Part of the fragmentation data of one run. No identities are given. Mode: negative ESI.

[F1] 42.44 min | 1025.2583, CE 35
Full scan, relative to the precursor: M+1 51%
295.312 87
369.354 166
458.967 832
498.170 100
564.736 445
565.340 433
819.628 144
833.099 390
844.573 66
862.633 269
915.937 130
920.626 432
980.620 195
993.678 999
994.319 332
1006.736 816
1007.532 198

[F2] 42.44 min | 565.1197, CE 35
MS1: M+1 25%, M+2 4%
173.062 107
174.016 63
193.112 95
197.096 128
325.208 53
327.054 131
328.033 73
329.161 70
343.409 52
344.170 108
367.052 709
368.103 999
369.165 952
371.008 606
372.066 662
373.191 798
390.116 128
398.139 56
404.198 214
405.205 63
547.917 99
549.056 175

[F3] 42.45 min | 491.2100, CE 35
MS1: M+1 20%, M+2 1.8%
161.040 58
163.076 111
179.177 59
181.005 72
223.244 56
249.142 22
267.160 209
269.088 25
283.144 999
309.140 23
445.174 241
447.341 35
473.233 364

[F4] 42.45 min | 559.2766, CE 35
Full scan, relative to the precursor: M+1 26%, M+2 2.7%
351.304 999
513.198 183

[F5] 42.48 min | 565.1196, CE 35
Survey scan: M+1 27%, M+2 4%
173.010 149
174.100 42
193.049 52
194.065 47
197.153 95
265.997 50
327.205 171
328.058 87
329.080 106
344.161 50
367.124 533
368.107 820
369.165 999
371.124 341
372.141 614
373.103 577
389.204 42
390.178 46
391.078 71
404.393 117
405.308 57
549.227 76

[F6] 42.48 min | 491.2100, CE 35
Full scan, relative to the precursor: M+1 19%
161.073 52
163.126 107
179.107 66
181.045 38
223.113 83
249.097 61
267.122 251
269.113 28
283.167 999
309.233 36
429.295 23
445.047 251
447.410 53
473.311 540

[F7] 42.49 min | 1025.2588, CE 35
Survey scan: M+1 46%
295.111 87
324.210 103
368.089 167
371.214 399
405.289 209
565.201 50
565.985 126
692.646 69
709.409 149
721.321 259
775.154 607
864.201 252
923.213 99
964.229 93
981.779 130
982.521 154
989.449 111
1002.674 417
1003.505 304
1004.389 999
1007.463 165
1008.785 239

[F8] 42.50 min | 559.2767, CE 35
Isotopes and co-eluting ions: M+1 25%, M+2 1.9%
351.274 999
513.210 184

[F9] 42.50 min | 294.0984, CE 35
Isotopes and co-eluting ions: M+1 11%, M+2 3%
128.996 222
164.075 39
276.130 999

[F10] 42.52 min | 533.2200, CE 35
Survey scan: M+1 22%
389.269 999
431.279 439
471.274 115

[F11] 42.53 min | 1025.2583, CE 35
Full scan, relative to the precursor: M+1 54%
459.419 314
565.512 999
611.463 235
640.619 534
679.388 358
692.241 971
700.071 656
769.964 179
799.562 302
838.582 890
850.506 314
864.716 209
881.689 345
914.445 191
963.280 345
981.453 412
982.560 362
991.564 793
993.510 135
995.493 269
996.390 146
1008.457 691

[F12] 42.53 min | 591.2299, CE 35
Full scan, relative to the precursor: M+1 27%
223.111 37
267.186 107
339.092 39
369.155 180
429.214 999

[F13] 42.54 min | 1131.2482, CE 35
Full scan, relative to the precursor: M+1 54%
524.162 222
680.548 183
684.993 211
686.077 118
787.604 558
830.854 304
856.781 105
881.194 263
951.624 177
1003.555 106
1016.555 999
1024.591 139
1033.409 133
1042.677 332
1049.580 395
1069.383 262
1087.254 814
1090.240 206
1108.674 495
1109.938 441
1113.631 506
1114.771 506

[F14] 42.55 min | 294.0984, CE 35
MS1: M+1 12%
128.950 241
163.985 38
276.103 999

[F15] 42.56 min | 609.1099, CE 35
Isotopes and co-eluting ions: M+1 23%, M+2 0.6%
196.977 174
265.119 74
279.125 95
284.064 49
285.091 123
301.236 47
323.068 90
327.113 958
352.738 59
353.429 53
367.178 230
371.151 999
385.178 175
411.131 338
415.198 50
429.131 53
521.058 159
565.157 441
573.314 93
576.881 145
590.335 238
591.213 154

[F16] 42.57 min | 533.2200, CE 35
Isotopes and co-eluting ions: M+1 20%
389.248 999
431.273 423
471.301 113

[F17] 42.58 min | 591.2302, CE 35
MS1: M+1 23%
223.217 38
267.204 86
339.068 39
369.198 209
429.190 999

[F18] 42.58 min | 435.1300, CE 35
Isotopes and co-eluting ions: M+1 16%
134.898 32
255.082 999
273.112 51
329.224 664
417.440 22

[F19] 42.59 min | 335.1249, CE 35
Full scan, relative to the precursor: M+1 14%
128.018 23
164.108 64
170.066 34
257.178 68
317.164 999

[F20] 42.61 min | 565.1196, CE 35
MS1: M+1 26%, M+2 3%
172.892 101
191.034 24
193.087 59
197.124 53
261.068 25
265.188 33
323.179 41
327.170 125
341.114 29
367.064 999
371.036 604
385.231 29
389.172 56
397.134 25
546.879 33

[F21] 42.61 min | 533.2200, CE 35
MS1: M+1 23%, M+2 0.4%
389.243 999
431.271 390
471.284 112

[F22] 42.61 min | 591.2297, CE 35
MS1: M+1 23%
223.136 40
267.102 78
339.158 38
369.181 190
429.188 999

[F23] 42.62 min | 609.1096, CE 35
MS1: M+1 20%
197.031 102
237.161 76
265.226 120
285.088 80
309.273 53
323.277 86
327.173 832
349.145 45
353.194 69
367.219 291
371.125 999
385.191 205
410.222 44
411.138 245
429.132 107
447.493 49
461.422 52
520.962 133
565.000 429
577.163 73
590.334 192
591.257 145

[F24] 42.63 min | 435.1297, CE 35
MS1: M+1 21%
135.015 37
181.029 22
255.150 999
272.310 35
273.137 61
329.206 680

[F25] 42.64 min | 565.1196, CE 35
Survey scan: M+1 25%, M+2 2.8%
172.945 87
191.018 28
193.077 52
197.104 62
261.093 22
265.167 46
323.146 37
327.060 131
341.158 23
367.127 999
371.127 629
389.054 68
397.035 27
521.182 21
547.068 21

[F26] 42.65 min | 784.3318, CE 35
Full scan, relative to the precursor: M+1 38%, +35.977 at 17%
536.395 21
739.262 38
740.387 999

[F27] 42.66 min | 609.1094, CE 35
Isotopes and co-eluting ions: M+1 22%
193.150 43
197.117 75
237.052 40
265.183 83
279.238 45
285.176 62
305.108 113
327.122 743
349.092 67
352.987 39
367.163 181
371.028 999
385.148 124
411.068 214
415.328 64
521.068 164
562.226 68
564.967 360
573.325 81
577.018 62
590.246 158
591.286 88

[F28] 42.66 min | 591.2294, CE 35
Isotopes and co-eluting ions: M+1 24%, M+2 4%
223.168 28
267.146 62
339.140 35
369.114 155
370.165 32
429.176 999
430.178 165

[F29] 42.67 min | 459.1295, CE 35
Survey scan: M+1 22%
295.186 32
339.156 999
369.145 191
411.275 32
423.159 20
441.236 35

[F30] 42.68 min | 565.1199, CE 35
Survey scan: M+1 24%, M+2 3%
173.015 92
193.113 64
197.104 68
261.141 37
265.179 40
323.218 33
327.156 184
341.207 28
367.062 999
371.034 636
385.251 24
389.209 81
397.183 31
403.334 22
521.127 31
547.035 32

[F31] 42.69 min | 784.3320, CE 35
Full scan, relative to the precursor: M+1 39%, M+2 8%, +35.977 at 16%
740.308 999

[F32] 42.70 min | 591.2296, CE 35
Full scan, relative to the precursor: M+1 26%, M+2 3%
223.172 26
267.067 65
339.055 40
369.184 178
370.251 30
429.183 999
430.206 187

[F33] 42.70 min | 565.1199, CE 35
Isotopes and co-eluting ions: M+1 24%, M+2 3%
172.971 62
193.163 53
196.948 53
261.205 22
265.178 29
323.113 24
327.125 115
341.106 58
367.055 999
368.177 127
371.060 721
372.128 83
389.056 56
397.105 55
403.095 23
521.145 22
546.966 49

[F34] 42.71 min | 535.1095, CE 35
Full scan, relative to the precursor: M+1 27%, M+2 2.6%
167.026 27
173.029 90
191.026 28
193.082 69
235.142 29
261.063 24
297.135 86
323.208 42
341.114 999
342.137 148
359.176 95
360.239 25
367.055 749
368.096 136
390.290 41
391.221 159
392.343 25
433.326 51
491.121 24
516.898 42
517.944 25

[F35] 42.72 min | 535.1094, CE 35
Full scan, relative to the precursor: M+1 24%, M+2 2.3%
167.018 30
172.929 130
191.069 21
192.914 70
235.119 42
261.094 26
297.204 133
323.180 53
341.182 859
359.169 128
367.107 999
385.236 22
389.222 103
390.266 285
391.380 53
431.159 25
432.352 86
433.294 30
472.368 28
491.263 22

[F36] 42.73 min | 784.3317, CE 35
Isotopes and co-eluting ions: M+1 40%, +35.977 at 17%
739.510 62
740.380 999

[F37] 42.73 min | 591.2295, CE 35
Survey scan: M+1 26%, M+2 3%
223.146 22
267.205 72
339.110 29
369.189 169
370.251 26
429.228 999
430.274 156

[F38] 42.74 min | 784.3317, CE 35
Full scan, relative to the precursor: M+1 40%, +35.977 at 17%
740.429 999
741.399 539

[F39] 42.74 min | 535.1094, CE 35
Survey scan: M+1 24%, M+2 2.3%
167.079 42
172.978 97
191.111 39
193.047 71
235.217 34
261.031 20
297.100 106
323.061 62
341.107 999
342.183 133
359.155 118
360.188 22
367.110 802
368.069 162
389.335 23
390.246 27
391.352 83
433.342 25
517.032 67

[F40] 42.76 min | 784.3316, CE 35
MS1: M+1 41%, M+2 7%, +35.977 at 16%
536.269 24
740.422 999
741.364 525

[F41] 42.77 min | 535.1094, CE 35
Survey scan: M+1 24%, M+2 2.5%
167.105 49
172.967 113
193.023 46
235.179 32
261.201 21
297.182 108
323.198 35
341.071 999
342.132 78
359.225 99
367.101 945
368.108 69
391.217 31
433.414 21
516.961 59

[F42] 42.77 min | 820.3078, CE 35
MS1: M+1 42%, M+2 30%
784.348 999

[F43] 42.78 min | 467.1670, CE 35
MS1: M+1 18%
305.130 85
323.149 999
365.090 112
405.171 23
448.301 113
449.239 65

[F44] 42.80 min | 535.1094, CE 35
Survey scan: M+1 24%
167.063 50
172.995 125
191.000 21
193.024 53
235.103 55
261.113 26
297.114 119
323.144 61
341.118 868
359.196 95
367.044 999
385.103 22
389.261 33
390.294 67
432.357 39
516.851 48

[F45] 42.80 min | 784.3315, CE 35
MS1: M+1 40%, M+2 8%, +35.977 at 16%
536.299 24
740.397 999
741.377 690

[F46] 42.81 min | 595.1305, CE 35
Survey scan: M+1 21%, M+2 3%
173.061 68
191.059 52
197.124 60
222.989 138
271.114 120
284.105 118
285.139 179
286.249 156
327.177 174
353.157 124
371.118 766
389.093 201
397.067 999
429.270 74
430.232 194
431.208 287
432.204 422
433.298 251
558.067 77
559.151 52
576.638 79
577.313 70

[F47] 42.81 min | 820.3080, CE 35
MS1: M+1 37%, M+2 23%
784.369 999

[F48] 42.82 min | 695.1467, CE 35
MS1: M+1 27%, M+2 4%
651.308 999

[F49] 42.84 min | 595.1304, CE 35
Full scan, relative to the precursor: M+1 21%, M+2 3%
172.981 75
190.836 60
197.043 34
223.128 117
265.145 67
271.220 96
284.048 99
285.057 223
286.054 94
291.240 33
327.151 122
353.052 37
371.049 995
389.077 196
397.039 999
415.126 56
429.221 40
430.251 75
431.260 119
432.303 154
433.323 99
577.212 36

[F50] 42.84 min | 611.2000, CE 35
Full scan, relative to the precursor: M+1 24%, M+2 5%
193.057 25
194.957 36
208.160 94
223.106 643
225.034 109
265.132 53
286.209 24
371.087 69
372.324 24
389.178 83
413.171 43
415.337 25
449.050 999
490.436 24
491.190 33
550.794 67
565.276 28
567.210 40
581.344 35
592.204 23
593.218 29

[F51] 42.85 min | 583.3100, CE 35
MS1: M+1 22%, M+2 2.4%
228.004 34
420.310 44
438.334 999
450.419 120
468.237 318
509.522 28
535.314 254
547.420 51
553.437 396
565.397 547

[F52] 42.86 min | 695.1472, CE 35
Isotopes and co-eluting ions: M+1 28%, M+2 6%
648.848 28
651.195 999
677.128 32

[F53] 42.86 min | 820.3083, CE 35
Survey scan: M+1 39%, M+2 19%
784.361 999

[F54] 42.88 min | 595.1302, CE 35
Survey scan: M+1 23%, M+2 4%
172.964 98
196.944 102
223.141 131
255.105 36
258.072 39
265.159 55
271.157 63
284.143 158
285.084 247
286.184 191
291.076 34
327.111 207
353.243 60
371.048 999
389.091 172
397.066 978
429.184 49
430.122 125
431.252 39
432.312 59
558.103 45
577.133 41

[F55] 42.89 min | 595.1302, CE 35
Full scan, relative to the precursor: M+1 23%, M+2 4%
172.950 71
191.102 39
197.067 68
223.044 95
265.080 68
271.171 69
285.083 45
286.134 28
287.053 29
291.222 37
327.147 150
353.114 68
371.120 999
372.133 70
389.138 147
397.065 937
398.146 75
433.177 33
557.142 25
558.054 22
577.003 76
578.264 24

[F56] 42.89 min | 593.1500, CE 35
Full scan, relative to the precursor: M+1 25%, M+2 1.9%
226.980 30
255.080 147
256.994 134
267.017 45
268.098 50
284.056 819
285.134 679
327.128 61
339.082 48
340.099 35
369.148 81
370.247 139
371.181 31
381.188 48
393.124 84
411.225 66
429.194 756
430.197 999
431.127 214
447.175 41
473.177 56
557.126 42

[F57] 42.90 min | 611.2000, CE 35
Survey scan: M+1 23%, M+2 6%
195.098 50
197.015 67
207.994 61
223.118 721
225.117 119
265.145 70
308.941 29
327.146 39
328.156 24
371.162 132
372.244 55
389.081 115
412.854 132
449.031 999
491.039 40
550.491 35
551.133 152
565.207 32
567.137 41
575.196 30
581.320 67
592.998 29

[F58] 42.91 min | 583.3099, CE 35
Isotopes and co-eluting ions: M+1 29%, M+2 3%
228.082 32
420.296 42
438.398 999
450.361 175
468.261 307
509.452 45
535.351 290
547.335 82
553.423 440
565.364 590

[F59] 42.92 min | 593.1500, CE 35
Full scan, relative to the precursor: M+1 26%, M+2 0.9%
227.129 22
255.139 185
257.161 119
267.005 27
283.047 43
284.115 999
285.107 745
309.082 26
327.141 67
339.133 37
351.228 33
369.242 42
370.237 48
381.214 79
393.290 86
411.161 37
429.180 569
430.206 363
431.329 77
447.204 73
473.184 83

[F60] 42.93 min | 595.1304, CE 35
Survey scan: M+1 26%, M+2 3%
196.993 103
223.055 85
264.987 42
266.285 29
271.266 87
284.087 35
285.170 117
286.176 125
291.020 38
292.215 26
327.131 127
328.037 24
353.181 58
371.090 807
372.131 270
389.221 112
397.059 999
398.117 137
431.137 76
449.267 33
557.395 47
577.465 25

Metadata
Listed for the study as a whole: food metagenome, blank sample
Mass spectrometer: LTQ-FT (Thermo Fisher Scientific)
This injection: organism: food metagenome; food: Tofu
Study: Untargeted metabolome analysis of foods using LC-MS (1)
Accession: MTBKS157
